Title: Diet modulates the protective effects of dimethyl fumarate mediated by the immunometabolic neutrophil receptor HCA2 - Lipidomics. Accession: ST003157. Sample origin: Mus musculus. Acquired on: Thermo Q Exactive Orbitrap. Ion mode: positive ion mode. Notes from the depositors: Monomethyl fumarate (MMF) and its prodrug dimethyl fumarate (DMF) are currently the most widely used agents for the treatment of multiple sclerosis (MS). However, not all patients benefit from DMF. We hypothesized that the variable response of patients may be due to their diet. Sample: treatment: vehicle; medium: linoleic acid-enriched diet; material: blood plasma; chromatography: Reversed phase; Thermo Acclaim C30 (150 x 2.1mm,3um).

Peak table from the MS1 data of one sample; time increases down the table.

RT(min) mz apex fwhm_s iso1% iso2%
21.62 521.456 4.3e6 11 - -
21.66 810.791 1.3e7 8 54 -
21.66 565.555 9.1e6 19 - -
21.66 537.524 7.2e6 11 49 -
21.66 1953.795 6.2e6 11 51 -
21.66 2021.775 6.2e6 11 - -
21.66 866.817 5.5e6 13 64 -
21.66 1994.753 4.9e6 13 149 -
21.66 862.821 3.5e6 11 50 -
21.66 963.834 3.3e6 19 - -
21.66 841.761 2.6e6 11 - -
21.66 384.370 1.4e6 25 - -
21.71 1252.176 1.2e7 11 - -
21.71 911.804 1.2e7 14 - -
21.71 654.619 1.1e7 11 - -
21.71 937.819 8.7e6 11 73 -
21.71 1355.234 7.3e6 11 99 -
21.71 815.745 5.4e6 11 50 -
21.71 1927.780 5.3e6 11 63 -
21.71 1901.765 4.6e6 11 - -
21.71 984.896 4.2e6 14 - -
21.71 1971.747 3.9e6 16 73 -
21.71 633.582 3.6e6 11 - -
21.71 888.838 1.1e6 11 - -
21.71 663.455 1.0e6 59 - -
21.75 1279.202 1.1e7 28 71 -
21.75 397.383 6.0e6 12 - -
21.75 1920.730 2.7e6 19 - -
21.75 973.897 1.1e6 20 - -
21.81 920.863 5.3e6 14 72 -
21.81 946.880 4.3e6 12 63 -
21.81 806.796 4.0e6 9 - -
21.86 674.671 7.4e6 11 - -
21.86 1942.803 3.9e6 17 - -
21.86 894.849 1.9e6 20 74 38
21.90 651.607 8.4e6 11 41 -
21.90 864.837 8.1e6 14 70 -
21.90 287.273 7.4e6 14 - -
21.90 737.695 6.2e6 14 63 16
21.90 695.652 5.5e6 17 - -
21.90 313.288 4.5e6 14 - -
21.90 257.226 3.9e6 14 - -
21.90 259.242 3.8e6 14 - -
21.90 273.257 3.6e6 14 - -
21.90 869.793 2.5e6 11 - -
21.90 1916.794 2.1e6 25 - -
21.90 916.869 9.8e5 19 77 -
21.90 372.371 7.3e5 22 - -
21.95 993.936 1.2e7 11 60 28
21.95 838.821 7.5e6 14 - -
21.95 1955.808 7.1e6 20 159 -
21.95 2568.399 3.5e6 8 221 -
21.95 566.558 3.2e6 11 - -
21.95 720.664 2.3e6 20 52 -
21.95 843.777 2.2e6 11 84 -
21.95 595.594 9.9e5 25 - -
21.95 383.332 6.5e5 76 - -
21.99 2543.390 7.6e6 11 - -
21.99 1334.249 7.2e6 22 52 22
21.99 647.574 6.3e6 14 58 -
21.99 960.895 5.5e6 16 75 -
21.99 1976.779 4.8e6 11 - -
21.99 2549.345 3.7e6 11 - -
21.99 2574.361 3.7e6 8 - -
21.99 1929.794 3.6e6 16 152 -
21.99 1984.840 2.5e6 8 - -
21.99 986.912 2.0e6 19 84 -
21.99 2599.382 1.7e6 11 154 -
21.99 1254.197 1.3e6 19 - -
21.99 2607.424 1.1e6 17 - -
21.99 1890.772 1.0e6 25 - -
22.04 908.864 1.2e7 11 64 -
22.04 1931.814 1.0e7 11 117 91
22.04 1905.804 6.5e6 8 149 103
22.04 1264.196 3.0e6 11 - -
22.04 656.634 2.3e6 11 40 -
22.04 1290.209 2.1e6 11 - -
22.04 1314.279 1.9e6 11 - -
22.04 939.835 1.8e6 11 55 -
22.04 1338.205 1.6e6 14 81 -
22.04 913.820 1.4e6 11 69 -
22.04 683.651 1.4e6 14 - -
22.04 688.603 9.2e5 11 - -
22.04 942.886 7.4e5 11 - -
22.04 905.836 4.5e5 26 - -
22.08 1195.126 5.0e6 9 90 -
22.08 1911.761 5.0e6 11 - -
22.08 1312.190 4.9e6 14 102 61
22.08 1936.768 4.6e6 11 132 106
22.08 1286.177 4.4e6 11 96 50
22.08 1963.783 3.0e6 11 85 59
22.08 834.828 2.3e6 12 58 -
22.08 944.901 1.9e6 12 54 -
22.08 974.912 1.9e6 12 68 -
22.08 687.606 9.0e5 11 - -
22.08 1012.927 4.0e5 12 97 -
22.13 619.603 7.9e6 15 46 -
22.13 918.886 6.6e6 9 64 20
22.13 948.897 4.3e6 12 64 -
22.13 923.841 3.0e6 12 72 -
22.13 922.881 2.6e6 15 61 -
22.13 808.813 1.8e6 9 54 -
22.13 1322.175 1.0e6 15 119 -
22.13 1296.162 9.8e5 9 101 -
22.13 839.784 9.7e5 12 - -
22.13 535.545 7.7e5 12 - -
22.13 953.852 7.2e5 12 - -
22.13 949.856 5.3e5 15 86 -
22.13 578.523 5.0e5 12 - -
22.13 1000.927 4.8e5 14 - -
22.13 1271.149 4.6e5 20 - -
22.13 928.838 4.3e5 15 - -
22.13 970.918 2.6e5 20 - -
22.19 593.588 1.0e7 15 41 -
22.19 892.871 9.1e6 12 62 22
22.19 897.826 6.8e6 12 64 20
22.19 695.575 2.4e6 30 50 -
22.19 970.861 6.2e5 23 - -
22.19 881.760 5.0e5 37 - -
22.19 552.507 4.6e5 20 - -
22.23 988.929 4.2e6 15 72 -
22.23 701.622 4.1e6 15 50 -
22.23 1352.221 3.1e6 12 94 -
22.23 1375.299 2.7e6 9 - -
22.23 621.618 2.7e6 12 42 -
22.23 1978.810 1.6e6 26 170 -
22.23 2005.834 1.2e6 12 - -
22.23 993.884 1.0e6 11 56 -
22.23 1047.985 9.2e5 11 74 -
22.23 1992.827 5.2e5 15 88 -
22.23 944.846 4.4e5 20 - -
22.23 1361.280 4.1e5 12 - -
22.23 879.819 2.5e5 17 - -
22.28 962.913 1.0e7 11 66 24
22.28 1349.282 9.7e6 11 93 49
22.28 1354.237 6.4e6 11 98 49
22.28 696.666 4.3e6 15 51 13
22.28 2006.848 2.7e6 11 125 90
22.28 967.868 2.1e6 11 68 21
22.28 2001.905 1.7e6 11 147 -
22.28 941.853 9.8e5 14 53 -
22.28 1014.944 9.5e5 17 66 -
22.28 1999.885 5.5e5 18 126 -
22.28 822.828 4.7e5 11 49 -
22.28 932.903 3.4e5 11 - -
22.28 786.605 3.0e5 55 41 -
22.28 1363.292 2.4e5 11 80 -
22.33 670.651 9.6e6 11 51 12
22.33 1306.244 8.9e6 8 - -
22.33 675.606 4.6e6 14 54 13
22.33 936.897 4.5e6 14 65 21
22.33 1974.876 2.9e6 11 - -
22.33 1953.798 1.8e6 23 71 -
22.33 1948.859 1.6e6 11 71 -
22.33 1022.973 1.3e6 11 - -
22.33 716.634 4.6e5 26 - -
22.33 971.865 4.0e5 20 - -
22.38 1263.191 1.2e7 11 99 48
22.38 1002.945 9.9e5 13 68 32
22.38 1268.146 9.7e5 10 100 -
22.38 862.861 6.8e5 13 60 -
22.38 673.651 6.7e5 14 53 -
22.38 972.935 6.2e5 10 71 29
22.38 1348.191 4.8e5 25 - -
22.38 607.603 4.5e5 26 - -
22.38 888.877 4.1e5 11 - -
22.38 493.481 2.9e5 875 - -
22.38 975.818 2.8e5 17 85 -
22.38 823.516 2.3e5 90 55 -
22.38 949.802 2.2e5 19 72 -
22.38 577.574 2.0e5 875 - -
22.42 647.636 2.2e6 13 50 -
22.42 946.920 2.2e6 10 69 -
22.42 976.930 1.8e6 10 69 27
22.42 1212.997 1.4e6 10 90 -
22.42 951.875 1.2e6 10 71 -
22.42 950.914 1.1e6 15 65 19
22.42 1337.275 9.0e5 30 - -
22.42 1994.850 5.2e5 19 - -
22.42 1996.859 5.2e5 14 - -
22.42 920.848 4.9e5 29 51 -
22.42 981.887 4.2e5 10 77 -
22.42 836.846 4.1e5 10 60 -
22.42 955.871 3.1e5 10 54 -
22.42 867.817 2.8e5 10 - -
22.42 623.578 2.4e5 21 - -
22.42 1028.961 2.1e5 10 - -
22.47 920.906 3.1e6 11 66 23
22.47 925.861 2.8e6 11 66 23
22.47 675.667 3.5e5 9 - -
22.47 903.879 2.6e5 7 - -
22.47 841.800 2.2e5 10 - -
22.50 621.622 2.6e6 10 47 -
22.50 899.847 2.2e6 8 59 20
22.50 894.892 1.8e6 8 62 22
22.50 649.654 5.9e5 8 44 -
22.54 1016.966 2.2e6 12 75 28
22.54 1021.921 7.4e5 12 72 27
22.54 1042.981 6.2e5 12 70 -
22.54 951.821 2.3e5 16 68 -
22.54 972.881 2.0e5 30 65 -
22.56 990.951 4.0e6 11 68 25
22.56 995.906 1.4e6 11 70 24
22.56 1047.935 2.2e5 14 66 -
22.60 965.938 6.1e5 12 33 -
22.60 969.890 3.4e5 12 63 22
22.60 925.807 3.3e5 11 72 -
22.65 1331.261 3.0e6 8 102 54
22.65 1336.214 7.4e5 8 104 56
22.65 1030.982 3.9e5 9 81 31
22.71 1004.966 6.1e5 11 70 26
22.71 1009.922 2.1e5 11 74 24
22.73 974.956 3.3e5 12 74 25
22.73 979.910 2.8e5 12 73 24
22.78 948.940 8.2e5 9 67 24
22.78 953.895 7.9e5 9 68 21
22.78 675.670 3.7e5 10 52 -
22.80 1044.998 2.0e6 10 76 29
22.80 1049.953 7.9e5 10 75 28
22.80 1071.014 7.5e5 13 78 34
22.80 649.655 6.6e5 10 44 11
22.80 1097.029 3.6e5 11 74 -
22.80 1075.969 3.1e5 13 80 26
22.80 948.883 2.5e5 19 60 -
22.83 927.879 6.5e5 10 62 19
22.83 922.924 5.4e5 10 65 22
22.86 1018.982 1.8e6 10 72 28
22.86 1023.937 7.5e5 10 70 25
22.86 316.189 4.3e5 831 - -
22.89 927.822 5.1e5 9 63 20
22.89 992.965 3.5e5 11 69 22
22.89 922.867 2.1e5 10 71 -
22.92 953.838 2.9e5 16 76 -
22.92 1085.029 2.3e5 11 78 -
22.95 1399.323 4.6e5 8 116 59
22.95 1059.014 3.7e5 11 72 34
23.00 1032.998 2.5e5 10 71 25
23.07 1104.000 6.0e5 12 76 29
23.09 1099.045 1.2e6 12 78 33
23.12 1073.029 1.6e6 9 78 32
23.12 1077.984 7.2e5 10 82 30
23.12 1125.060 3.9e5 10 81 -
23.12 1247.098 2.6e5 10 93 43
23.12 1252.053 2.3e5 10 91 41
23.14 1047.012 8.8e5 9 69 27
23.14 1051.968 3.7e5 9 77 23
23.14 955.909 2.0e5 8 61 -
23.22 1113.059 3.1e5 9 77 37
23.22 1020.996 2.7e5 12 70 28
23.25 955.852 3.0e5 9 65 22
23.27 1087.044 2.8e5 11 82 31
23.37 1132.030 7.1e5 10 80 34
23.39 1127.075 1.5e6 10 84 32
23.42 1101.059 1.3e6 10 80 33
23.42 1106.014 6.2e5 10 82 32
23.49 1075.043 3.5e5 10 77 29
23.75 1155.105 5.3e5 11 88 38
23.75 1160.061 2.6e5 11 82 33
23.79 1129.089 4.6e5 10 74 34
23.79 1134.045 2.2e5 11 85 36
24.01 684.616 2.8e5 8 - -
24.87 1433.359 2.6e5 11 105 60
25.38 1501.421 5.9e5 10 121 71
25.38 1506.375 3.2e5 10 112 66
25.65 369.352 2.0e6 10 29 -
25.65 876.802 1.6e6 6 59 25
25.65 695.575 1.5e6 6 54 20
25.65 690.620 1.0e6 10 - -
25.65 902.819 9.1e5 6 57 -
25.65 671.575 6.7e5 6 47 -
25.65 904.832 6.6e5 6 65 -
25.65 848.771 5.2e5 6 65 -
25.65 712.646 5.2e5 8 - -
25.65 666.619 4.8e5 10 50 -
25.65 881.759 4.6e5 10 59 -
25.65 850.786 4.4e5 6 55 19
25.65 874.787 4.2e5 6 59 -
25.65 822.755 3.7e5 6 49 -
25.65 689.570 3.6e5 8 - -
25.65 788.617 3.5e5 6 49 -
25.65 794.724 3.4e5 6 55 -
25.65 900.804 3.3e5 6 55 -
25.65 786.603 3.1e5 7 48 -
25.65 740.677 3.0e5 8 - -
25.65 930.849 2.8e5 6 - -
25.65 577.520 2.7e5 6 41 -
25.65 467.410 2.6e5 8 - -
25.65 661.539 2.5e5 7 - -
25.65 760.586 2.4e5 6 - -
25.65 768.708 2.4e5 6 51 -
25.65 820.740 2.3e5 6 60 -
25.65 692.631 2.2e5 10 - -
25.65 928.833 2.2e5 8 - -
25.65 673.590 2.1e5 6 49 -
25.65 603.534 2.1e5 6 35 -
25.72 684.615 7.7e5 7 - -
25.72 656.584 6.6e5 6 - -
25.72 691.623 5.2e5 10 - -
25.91 1529.453 4.3e5 10 124 72
25.91 1534.406 2.2e5 10 122 80
25.93 1569.484 3.2e5 10 120 81
26.54 1597.515 2.2e5 11 130 75
28.18 695.575 3.4e5 5 48 24
28.18 786.602 2.9e5 5 51 -
28.18 788.617 2.3e5 5 45 -
28.37 695.575 4.3e5 5 49 27
28.37 876.803 3.4e5 5 67 -
28.37 671.575 2.1e5 5 - -
29.70 786.601 7.4e5 6 48 -
29.70 788.616 5.8e5 6 45 -
29.70 812.616 3.5e5 6 - -
29.70 760.585 2.5e5 6 41 -
31.86 786.601 4.6e5 4 49 -
31.86 788.616 3.0e5 4 47 -
31.86 812.617 2.5e5 7 - -
31.97 786.601 4.1e5 5 53 -
31.97 788.615 3.1e5 5 - -
31.97 760.585 2.3e5 5 45 -
34.09 509.920 2.0e5 44 18 -
36.24 464.464 6.0e5 442 - -
36.32 492.496 5.4e5 435 - -
36.47 636.647 2.4e5 399 51 -
36.49 608.616 3.0e5 401 - -
36.49 465.467 2.1e5 393 15 -
36.56 524.522 4.7e5 435 - -
36.58 552.553 5.1e5 413 43 -
36.58 580.585 3.7e5 401 46 -
36.58 520.527 2.8e5 387 38 -
36.60 493.499 2.0e5 391 - -
36.72 852.852 9.2e5 8 9 -
36.72 988.827 9.0e5 8 18 -
36.72 920.840 8.8e5 8 12 -
36.72 256.299 8.3e5 10 20 -
36.72 716.878 8.1e5 8 7 -
36.72 702.862 7.8e5 8 9 -
36.72 1056.815 7.8e5 8 21 -
36.72 566.887 7.7e5 8 11 -
36.72 634.875 7.6e5 8 9 -
36.72 784.865 7.0e5 8 13 -
36.72 906.823 6.9e5 8 12 -
36.72 648.890 6.9e5 8 8 -
36.72 430.913 6.7e5 8 - -
36.72 770.849 6.6e5 8 13 -
36.72 838.837 6.5e5 8 10 -
36.72 580.903 6.4e5 10 12 -
36.72 498.900 6.2e5 8 8 -
36.72 1124.802 6.2e5 8 27 -
36.72 974.811 5.8e5 8 14 -
36.72 444.928 5.6e5 8 8 -
36.72 1042.799 5.1e5 8 20 -
36.72 1192.789 4.9e5 8 37 -
36.72 512.916 4.7e5 8 - -
36.72 866.869 4.5e5 8 13 -
36.72 934.856 4.4e5 8 11 -
36.72 1110.786 4.0e5 8 - -
36.72 1002.844 3.9e5 8 - -
36.72 1070.831 3.6e5 8 - -
36.72 1260.777 3.4e5 8 44 -
36.72 1328.764 3.2e5 8 42 -
36.72 1138.819 3.1e5 8 31 -
36.72 798.881 3.0e5 8 - -
36.72 1178.772 3.0e5 8 - -
36.72 730.893 2.9e5 10 - -
36.72 594.919 2.5e5 10 - -
36.72 1206.808 2.5e5 8 35 -
36.72 662.906 2.4e5 10 - -
36.72 954.833 2.4e5 8 - -
36.72 510.506 2.2e5 162 38 -
36.72 1396.752 2.2e5 8 - -
36.72 947.825 2.1e5 8 - -
36.72 1274.795 2.1e5 8 - -
36.72 1246.761 2.0e5 8 - -
